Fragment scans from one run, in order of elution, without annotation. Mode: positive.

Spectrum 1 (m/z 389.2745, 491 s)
81.072:46, 93.072:50, 97.067:328, 107.088:51,
159.119:76, 177.130:97, 335.242:61, 353.252:104,
371.263:93, 389.274:1000

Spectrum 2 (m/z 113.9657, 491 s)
68.051:424, 72.046:62, 72.939:1000, 86.073:552,
90.950:415, 91.003:308, 100.008:88, 104.084:160,
108.960:118, 113.966:207

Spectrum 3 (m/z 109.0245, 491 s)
67.056:39, 75.000:45, 77.003:69, 78.001:29,
86.008:1000, 87.006:312, 95.014:142, 96.011:49,
98.015:123, 109.024:56

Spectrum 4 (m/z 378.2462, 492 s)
67.056:59, 79.056:57, 81.072:49, 82.067:222,
93.072:60, 95.088:41, 96.083:48, 262.257:1000,
360.234:87, 378.245:188

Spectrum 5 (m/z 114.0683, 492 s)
68.051:81, 72.046:21, 72.939:142, 86.073:115,
90.950:56, 91.003:38, 100.008:16, 104.084:19,
108.960:18, 114.068:1000

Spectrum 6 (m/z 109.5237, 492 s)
72.939:23, 78.001:102, 86.008:62, 87.006:1000,
96.011:129

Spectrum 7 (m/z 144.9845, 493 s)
62.931:254, 71.051:95, 85.030:26, 93.038:30,
99.046:342, 103.957:63, 121.968:1000, 122.021:29,
127.041:90, 144.984:173

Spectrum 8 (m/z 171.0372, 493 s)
55.056:123, 72.046:632, 78.999:171, 83.087:169,
89.073:712, 97.010:912, 120.026:483, 130.010:378,
148.021:1000, 148.979:289

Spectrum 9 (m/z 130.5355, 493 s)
56.051:51, 78.999:120, 84.046:326, 84.083:540,
85.009:168, 94.014:52, 97.010:1000, 108.025:136,
120.026:393, 125.963:66

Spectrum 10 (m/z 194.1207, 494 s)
58.067:182, 70.943:28, 107.051:83, 111.970:69,
125.966:28, 129.981:54, 135.046:646, 141.972:50,
170.976:67, 194.120:1000

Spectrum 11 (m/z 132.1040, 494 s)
69.072:46, 86.098:1000, 88.006:105, 89.004:46,
97.012:118, 98.009:62, 111.022:25, 115.966:30,
122.021:22, 132.104:33

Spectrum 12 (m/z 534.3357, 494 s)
69.072:124, 76.041:1000, 81.072:101, 83.087:144,
104.109:132, 135.119:123, 184.076:127, 340.290:918,
358.301:654, 516.326:187

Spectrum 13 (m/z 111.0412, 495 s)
78.001:52, 79.001:40, 87.006:703, 88.006:1000,
89.004:39, 90.010:35, 96.011:76, 97.011:864,
99.015:146, 106.017:67

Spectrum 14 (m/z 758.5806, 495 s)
60.082:85, 71.075:40, 86.098:360, 98.986:28,
104.109:26, 125.002:228, 184.076:1000, 758.580:617

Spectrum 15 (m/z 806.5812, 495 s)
60.082:87, 71.075:46, 86.098:411, 98.986:37,
104.109:26, 125.002:256, 184.076:1000, 806.580:684

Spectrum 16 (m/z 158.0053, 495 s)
55.936:33, 78.999:111, 97.010:418, 106.994:244,
112.114:39, 120.026:50, 125.005:1000, 130.010:48,
148.021:141, 158.006:21

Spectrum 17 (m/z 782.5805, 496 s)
60.082:89, 71.075:38, 86.098:412, 98.986:35,
104.109:29, 125.002:244, 184.076:1000, 782.580:682

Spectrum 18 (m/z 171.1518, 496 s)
72.046:575, 83.087:170, 89.073:751, 97.009:750,
120.026:430, 130.010:388, 130.968:146, 148.021:1000,
148.979:554, 171.152:957

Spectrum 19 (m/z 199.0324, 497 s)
74.098:184, 78.999:85, 97.009:218, 106.994:392,
125.005:1000, 128.953:83, 146.963:75, 148.021:114,
158.005:465, 176.016:363

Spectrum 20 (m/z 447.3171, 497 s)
97.067:359, 143.088:126, 145.103:184, 253.162:137,
267.178:122, 268.186:186, 393.284:402, 411.295:1000,
429.306:633, 447.316:948

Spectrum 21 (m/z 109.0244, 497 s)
67.056:35, 74.999:35, 77.003:70, 78.001:20,
86.008:1000, 87.006:270, 95.014:134, 96.011:45,
98.015:91, 109.024:44

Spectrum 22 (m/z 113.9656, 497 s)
68.051:377, 72.939:1000, 86.062:88, 86.073:580,
90.950:365, 91.003:266, 100.008:82, 104.083:78,
108.960:124, 113.966:216

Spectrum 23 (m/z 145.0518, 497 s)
62.931:283, 71.051:76, 93.038:27, 99.046:294,
103.957:45, 121.968:1000, 122.021:23, 127.041:92,
145.052:46

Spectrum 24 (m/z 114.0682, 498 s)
68.051:74, 72.046:25, 72.939:210, 86.073:107,
90.950:88, 91.003:39, 100.008:27, 104.084:27,
108.960:18, 114.068:1000

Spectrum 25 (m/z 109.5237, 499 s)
72.939:22, 78.000:90, 86.008:62, 87.006:1000,
96.011:127

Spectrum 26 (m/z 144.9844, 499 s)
62.931:271, 71.051:71, 81.035:20, 93.039:26,
99.046:269, 103.958:53, 121.968:1000, 127.041:77,
144.984:182

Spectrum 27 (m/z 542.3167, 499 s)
58.067:104, 59.075:147, 60.082:127, 86.098:440,
104.109:654, 125.002:217, 184.076:986, 256.097:64,
412.216:65, 542.318:1000

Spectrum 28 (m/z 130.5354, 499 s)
67.937:51, 78.999:128, 84.046:336, 84.083:429,
85.009:245, 93.038:40, 97.010:1000, 108.025:140,
120.026:357, 125.963:68

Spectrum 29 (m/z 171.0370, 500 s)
72.046:536, 78.999:159, 83.087:185, 89.073:638,
97.009:843, 120.026:444, 130.010:399, 148.021:1000,
148.979:285, 171.037:118

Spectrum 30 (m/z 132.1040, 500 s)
69.072:58, 86.062:21, 86.098:1000, 88.006:120,
89.004:33, 97.011:109, 98.009:56, 115.966:30,
132.104:41

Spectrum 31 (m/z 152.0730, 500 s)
79.001:79, 88.006:1000, 97.011:845, 100.016:103,
110.062:402, 111.022:723, 115.966:227, 133.977:151,
138.982:75, 152.073:442

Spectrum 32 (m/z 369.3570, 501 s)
81.072:167, 95.087:179, 105.072:77, 109.103:163,
119.088:100, 133.104:76, 135.119:164, 147.119:204,
161.135:164, 369.357:1000

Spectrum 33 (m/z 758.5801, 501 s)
60.082:81, 71.075:37, 86.098:375, 98.986:30,
104.109:24, 125.002:234, 184.076:1000, 758.579:579

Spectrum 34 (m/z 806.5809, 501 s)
60.082:80, 71.075:48, 86.098:436, 98.986:29,
104.109:27, 125.002:279, 184.076:1000, 806.580:690

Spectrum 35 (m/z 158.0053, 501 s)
55.936:31, 78.999:115, 97.010:424, 106.994:261,
112.114:31, 120.026:54, 125.005:1000, 130.010:56,
148.021:162, 158.005:23

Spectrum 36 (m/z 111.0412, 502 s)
72.939:41, 78.000:81, 79.001:51, 87.006:687,
88.006:1000, 96.011:75, 97.011:773, 99.015:198,
100.013:35, 106.017:50

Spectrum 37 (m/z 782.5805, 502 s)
60.082:93, 71.075:44, 86.098:408, 98.986:35,
104.109:26, 125.002:260, 184.076:1000, 782.580:608

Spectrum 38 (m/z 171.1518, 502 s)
72.046:560, 78.999:156, 89.073:616, 97.010:788,
120.026:428, 130.010:362, 130.969:145, 148.021:1000,
148.979:474, 171.152:930

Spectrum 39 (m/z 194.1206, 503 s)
58.067:174, 70.943:40, 107.051:63, 111.970:98,
125.966:23, 129.981:57, 135.046:603, 141.972:63,
170.975:55, 194.120:1000

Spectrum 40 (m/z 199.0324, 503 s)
74.098:161, 78.999:91, 97.010:209, 106.994:367,
125.005:1000, 128.953:83, 146.964:65, 148.021:101,
158.005:418, 176.016:352

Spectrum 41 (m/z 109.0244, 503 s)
67.056:28, 74.999:49, 77.003:69, 78.001:22,
86.008:1000, 87.006:313, 95.014:138, 96.011:53,
98.015:98, 109.024:39

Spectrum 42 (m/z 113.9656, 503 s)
68.051:430, 72.046:125, 72.939:1000, 86.073:628,
90.950:466, 91.003:267, 96.082:86, 104.083:128,
108.960:61, 113.966:249

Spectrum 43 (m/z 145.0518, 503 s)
62.931:256, 71.051:76, 81.035:24, 99.046:273,
103.957:57, 121.968:1000, 127.041:69, 145.052:36

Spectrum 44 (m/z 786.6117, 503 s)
60.082:80, 71.075:38, 86.098:405, 98.986:32,
104.109:21, 125.002:251, 184.076:1000, 185.080:40,
786.609:580

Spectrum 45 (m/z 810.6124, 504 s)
60.082:94, 71.075:51, 86.098:408, 98.986:36,
104.109:31, 125.002:241, 184.076:1000, 810.612:618

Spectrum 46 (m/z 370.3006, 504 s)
60.082:109, 85.030:1000, 144.104:28, 370.300:709

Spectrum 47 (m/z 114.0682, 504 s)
68.051:90, 69.072:13, 72.046:19, 72.939:212,
86.073:113, 90.950:83, 91.003:47, 104.084:18,
108.960:15, 114.068:1000

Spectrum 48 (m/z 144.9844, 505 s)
62.931:296, 71.051:75, 81.035:23, 93.038:21,
99.046:271, 103.957:46, 121.968:1000, 127.041:72,
144.984:170

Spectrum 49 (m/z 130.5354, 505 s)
67.937:68, 78.999:127, 84.046:453, 84.083:601,
85.009:261, 93.038:46, 94.014:55, 97.010:1000,
108.025:114, 120.026:343

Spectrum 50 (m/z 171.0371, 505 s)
55.056:126, 72.046:608, 78.999:136, 83.087:144,
89.073:637, 97.010:790, 120.026:400, 130.010:372,
148.021:1000, 148.979:270

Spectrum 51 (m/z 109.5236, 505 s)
78.001:94, 86.008:58, 87.006:1000, 96.011:164

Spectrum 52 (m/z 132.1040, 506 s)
69.072:57, 86.062:30, 86.098:1000, 88.006:150,
89.004:89, 97.011:180, 98.009:43, 106.017:33,
115.967:34, 132.104:37

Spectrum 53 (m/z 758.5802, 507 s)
60.082:76, 71.075:38, 86.098:371, 98.986:28,
104.109:25, 125.002:230, 184.076:1000, 758.579:579

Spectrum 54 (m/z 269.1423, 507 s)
57.072:22, 135.046:23, 139.041:69, 153.057:101,
209.120:1000, 251.131:222, 269.142:47

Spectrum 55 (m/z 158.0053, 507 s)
55.936:37, 78.999:137, 97.009:469, 106.994:249,
112.077:26, 112.114:32, 120.025:48, 125.004:1000,
130.010:42, 148.021:142

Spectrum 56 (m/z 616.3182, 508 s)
58.067:115, 59.075:125, 60.082:135, 86.098:471,
104.109:675, 125.002:228, 184.076:868, 222.093:55,
256.098:64, 616.318:1000

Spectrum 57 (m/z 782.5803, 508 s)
60.082:88, 71.075:44, 86.098:400, 98.986:30,
104.109:25, 125.002:241, 184.076:1000, 782.579:625

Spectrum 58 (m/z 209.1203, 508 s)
57.072:95, 65.040:14, 81.072:13, 85.066:13,
117.962:18, 121.030:49, 135.046:181, 139.041:254,
153.057:333, 209.120:1000

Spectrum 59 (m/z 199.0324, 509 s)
74.098:205, 78.999:100, 97.009:239, 106.994:447,
125.005:1000, 128.953:103, 146.963:94, 148.021:101,
158.005:452, 176.016:353

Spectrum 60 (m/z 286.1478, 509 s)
69.072:61, 84.083:31, 112.078:65, 115.056:146,
135.046:248, 143.051:137, 171.047:109, 173.062:56,
201.057:906, 286.148:1000

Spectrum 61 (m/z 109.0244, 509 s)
70.944:26, 74.999:42, 77.003:95, 78.001:30,
86.008:1000, 87.006:395, 95.014:123, 96.011:58,
98.015:88, 109.024:37

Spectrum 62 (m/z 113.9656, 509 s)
68.051:306, 72.046:70, 72.939:1000, 86.073:447,
90.950:379, 91.003:208, 100.008:77, 104.084:95,
108.960:76, 113.966:184

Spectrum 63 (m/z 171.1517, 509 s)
72.046:578, 83.087:172, 89.073:709, 97.009:812,
120.026:421, 130.010:358, 130.968:155, 148.021:1000,
148.979:504, 171.152:981

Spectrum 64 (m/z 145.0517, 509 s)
57.035:21, 62.931:270, 71.051:69, 81.035:22,
99.046:238, 103.957:46, 121.968:1000, 127.041:69,
145.052:40

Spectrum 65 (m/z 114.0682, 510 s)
68.051:71, 72.046:17, 72.939:219, 86.062:19,
86.073:114, 90.950:106, 91.003:59, 100.008:27,
108.960:21, 114.068:1000

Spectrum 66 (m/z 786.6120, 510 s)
60.082:77, 71.075:37, 86.098:377, 98.986:31,
104.109:22, 125.002:230, 184.076:1000, 185.080:36,
786.609:565

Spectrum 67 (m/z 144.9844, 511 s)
62.931:252, 71.051:65, 99.046:250, 103.957:61,
121.968:1000, 122.021:23, 127.041:74, 144.984:134

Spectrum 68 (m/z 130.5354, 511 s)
56.051:48, 71.931:47, 78.999:112, 84.046:397,
84.083:634, 85.009:213, 97.010:1000, 108.025:202,
120.026:422, 125.963:66

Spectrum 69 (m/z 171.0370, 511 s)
55.056:104, 72.046:581, 78.999:151, 83.087:157,
89.073:626, 97.010:744, 120.026:418, 130.010:393,
148.021:1000, 148.979:270

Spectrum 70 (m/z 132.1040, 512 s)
69.072:59, 86.098:1000, 88.006:212, 89.004:35,
97.011:182, 98.009:52, 111.022:20, 115.966:28,
132.104:35

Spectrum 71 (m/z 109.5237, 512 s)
72.939:23, 78.001:87, 86.008:78, 87.006:1000,
96.011:142

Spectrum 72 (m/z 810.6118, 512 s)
60.082:94, 71.075:44, 86.098:425, 98.986:37,
104.109:30, 125.002:251, 184.076:1000, 810.611:592

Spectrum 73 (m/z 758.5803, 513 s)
60.082:92, 71.075:41, 86.098:410, 98.986:33,
104.109:32, 125.002:251, 184.076:1000, 758.580:633

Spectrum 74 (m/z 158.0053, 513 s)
55.936:30, 78.999:112, 97.010:397, 106.994:238,
112.114:38, 120.026:49, 125.005:1000, 130.010:55,
148.021:161, 158.005:24

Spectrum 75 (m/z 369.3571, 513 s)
69.072:101, 81.072:224, 93.072:103, 95.087:250,
107.088:109, 109.103:207, 135.119:149, 147.119:237,
161.135:179, 369.357:1000

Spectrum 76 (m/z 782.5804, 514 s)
60.082:80, 71.075:44, 86.098:409, 98.986:35,
104.109:25, 125.002:248, 184.076:1000, 782.580:655

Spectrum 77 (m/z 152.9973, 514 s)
70.944:406, 88.006:232, 89.004:1000, 97.011:241,
98.009:934, 100.016:348, 111.970:464, 112.020:862,
117.962:232, 129.981:386

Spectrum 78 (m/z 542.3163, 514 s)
58.067:98, 59.075:141, 60.082:133, 71.075:64,
86.098:421, 104.109:709, 125.002:226, 184.076:980,
256.098:77, 542.318:1000

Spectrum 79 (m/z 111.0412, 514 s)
78.000:67, 79.001:33, 83.062:26, 87.006:751,
88.006:1000, 96.011:83, 97.011:757, 99.015:183,
100.013:33, 106.017:63

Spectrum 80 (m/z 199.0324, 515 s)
74.098:190, 78.999:94, 83.087:95, 97.010:203,
106.994:426, 125.005:1000, 128.953:113, 148.021:102,
158.005:491, 176.016:368

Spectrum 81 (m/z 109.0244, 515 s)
67.056:28, 70.944:25, 74.999:54, 77.003:78,
86.008:1000, 87.006:299, 95.014:150, 96.011:53,
98.015:97, 109.024:57

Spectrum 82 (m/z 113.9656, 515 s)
68.051:320, 72.939:1000, 86.062:55, 86.073:423,
90.950:320, 91.003:201, 100.008:76, 104.084:110,
108.960:55, 113.966:221

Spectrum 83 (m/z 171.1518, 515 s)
72.046:573, 83.087:167, 89.073:657, 97.009:732,
120.025:386, 130.010:349, 130.968:156, 148.021:862,
148.979:408, 171.152:1000

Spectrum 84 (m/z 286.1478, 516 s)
69.072:60, 84.083:33, 112.078:60, 115.056:116,
135.046:233, 143.051:107, 171.046:102, 173.062:46,
201.057:840, 286.148:1000

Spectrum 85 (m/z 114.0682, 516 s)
68.051:83, 72.939:260, 86.062:19, 86.073:108,
90.950:97, 91.003:44, 100.008:16, 104.084:19,
108.960:19, 114.068:1000

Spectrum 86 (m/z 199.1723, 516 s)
55.936:228, 74.098:178, 97.009:186, 106.994:386,
125.005:1000, 128.953:425, 146.963:373, 158.005:430,
158.964:223, 176.016:396

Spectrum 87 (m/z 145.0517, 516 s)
62.931:262, 71.051:59, 99.046:252, 103.957:47,
121.968:1000, 127.041:58

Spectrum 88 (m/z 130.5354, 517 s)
67.937:70, 78.999:118, 84.046:426, 84.083:597,
85.009:264, 88.006:65, 94.014:66, 97.010:1000,
108.025:173, 120.026:409

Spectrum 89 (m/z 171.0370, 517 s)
55.056:131, 72.046:652, 78.999:130, 83.087:198,
89.073:755, 97.009:803, 120.026:503, 130.010:416,
148.021:1000, 148.979:274

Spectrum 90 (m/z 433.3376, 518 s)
69.072:161, 81.072:157, 97.067:218, 119.088:118,
145.103:166, 268.185:139, 379.304:136, 397.315:1000,
415.326:608, 433.339:627

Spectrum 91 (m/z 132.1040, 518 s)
69.068:27, 69.072:47, 86.062:22, 86.098:1000,
88.006:170, 89.004:42, 97.011:128, 98.009:73,
132.104:42

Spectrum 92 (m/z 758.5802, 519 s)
60.082:84, 71.075:36, 86.098:377, 98.986:30,
104.109:23, 125.002:238, 184.076:1000, 758.579:667

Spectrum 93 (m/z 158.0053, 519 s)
55.936:25, 78.999:104, 97.010:416, 106.994:246,
112.114:33, 120.025:50, 125.005:1000, 130.010:51,
148.021:142, 158.006:25

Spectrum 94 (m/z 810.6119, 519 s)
60.082:94, 71.075:38, 86.098:398, 98.986:33,
104.109:29, 125.002:237, 184.076:1000, 185.079:23,
810.611:569

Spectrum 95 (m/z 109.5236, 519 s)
78.001:73, 86.008:68, 87.006:1000, 96.011:143

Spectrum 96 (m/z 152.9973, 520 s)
70.944:341, 88.006:237, 89.004:1000, 97.011:207,
98.009:882, 100.016:323, 111.970:453, 112.020:796,
117.961:211, 129.981:324

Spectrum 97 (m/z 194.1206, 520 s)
58.067:201, 70.944:38, 107.051:70, 111.970:79,
129.981:69, 135.046:674, 141.972:64, 152.997:31,
170.975:56, 194.120:1000

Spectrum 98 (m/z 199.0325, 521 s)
74.098:180, 78.999:96, 97.009:191, 106.994:412,
125.005:1000, 128.953:124, 146.963:98, 148.021:92,
158.005:446, 176.016:367

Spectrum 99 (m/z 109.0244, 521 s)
70.944:27, 74.999:68, 77.003:81, 78.000:37,
86.008:1000, 87.006:327, 95.014:148, 96.011:51,
98.015:129, 109.024:41

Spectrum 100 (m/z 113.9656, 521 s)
68.051:280, 72.046:82, 72.939:1000, 86.073:428,
90.950:332, 91.003:148, 100.008:75, 104.084:81,
108.960:96, 113.965:145

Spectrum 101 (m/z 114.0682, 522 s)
68.051:73, 72.046:16, 72.939:268, 86.073:107,
90.950:101, 91.003:54, 100.008:21, 104.084:26,
108.960:16, 114.068:1000

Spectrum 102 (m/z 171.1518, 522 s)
72.046:564, 83.087:154, 89.073:672, 97.009:834,
120.025:424, 130.010:329, 130.968:162, 148.021:891,
148.979:463, 171.152:1000

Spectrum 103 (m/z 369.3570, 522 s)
67.056:94, 81.072:177, 95.087:200, 105.072:96,
109.103:155, 119.088:90, 135.119:123, 147.119:240,
161.135:190, 369.356:1000

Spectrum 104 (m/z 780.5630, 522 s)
57.072:45, 60.082:38, 67.056:70, 81.072:66,
86.098:408, 95.087:59, 125.002:131, 146.984:248,
184.076:537, 780.560:1000

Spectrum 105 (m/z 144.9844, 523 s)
62.931:230, 71.051:61, 99.046:219, 103.957:46,
121.968:1000, 122.021:22, 127.041:69, 144.984:158

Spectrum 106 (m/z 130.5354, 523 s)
56.051:55, 67.936:97, 78.999:111, 84.046:412,
84.083:533, 85.009:279, 97.010:1000, 108.025:120,
120.025:359, 125.963:66

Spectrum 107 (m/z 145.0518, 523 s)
62.931:264, 71.051:64, 99.046:211, 103.957:49,
121.968:1000, 127.041:65, 145.052:34

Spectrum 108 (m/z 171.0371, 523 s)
55.056:122, 72.046:571, 78.999:157, 83.087:182,
89.073:678, 97.009:726, 120.026:449, 130.010:378,
148.021:1000, 148.979:291

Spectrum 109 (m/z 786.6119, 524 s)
60.082:85, 71.075:44, 86.098:401, 98.986:30,
104.109:31, 125.002:258, 184.076:1000, 185.079:36,
786.609:588

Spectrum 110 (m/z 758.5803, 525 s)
60.082:87, 71.075:44, 86.098:409, 98.986:29,
104.109:27, 125.002:259, 184.076:1000, 758.580:671

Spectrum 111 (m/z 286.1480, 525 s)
69.072:64, 112.078:68, 115.056:171, 135.046:270,
143.051:154, 159.047:39, 171.047:118, 173.062:57,
201.058:925, 286.148:1000

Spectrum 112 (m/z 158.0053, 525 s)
55.936:37, 78.999:122, 97.010:405, 106.994:247,
112.114:30, 120.026:58, 125.005:1000, 130.010:69,
146.963:23, 148.021:157

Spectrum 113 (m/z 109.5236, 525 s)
72.939:21, 78.000:86, 86.008:63, 87.006:1000,
96.011:161

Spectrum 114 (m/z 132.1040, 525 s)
69.071:55, 86.098:1000, 88.006:159, 89.004:72,
97.012:142, 98.009:68, 111.022:52, 115.966:33,
132.104:26

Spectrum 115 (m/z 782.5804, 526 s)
60.082:91, 71.075:39, 86.098:377, 98.986:28,
104.109:27, 125.002:239, 184.076:1000, 782.580:614

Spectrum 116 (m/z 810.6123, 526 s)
60.082:93, 71.075:50, 86.098:437, 98.986:32,
104.109:27, 125.002:266, 184.076:1000, 185.079:22,
796.966:26, 810.611:653

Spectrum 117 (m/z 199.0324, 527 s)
74.098:178, 78.999:100, 97.010:218, 106.994:401,
125.005:1000, 128.953:87, 146.963:66, 148.021:113,
158.005:455, 176.016:414

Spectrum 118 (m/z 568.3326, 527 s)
58.067:89, 59.075:116, 60.082:98, 86.098:328,
104.109:611, 125.002:173, 184.076:1000, 423.244:107,
455.234:148, 568.333:616

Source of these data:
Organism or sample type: Homo sapiens
Study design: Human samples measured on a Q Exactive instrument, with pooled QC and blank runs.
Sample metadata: method: Q Exactive
Dataset: data grenoble-08-06-2020-blabla
Tags: chu
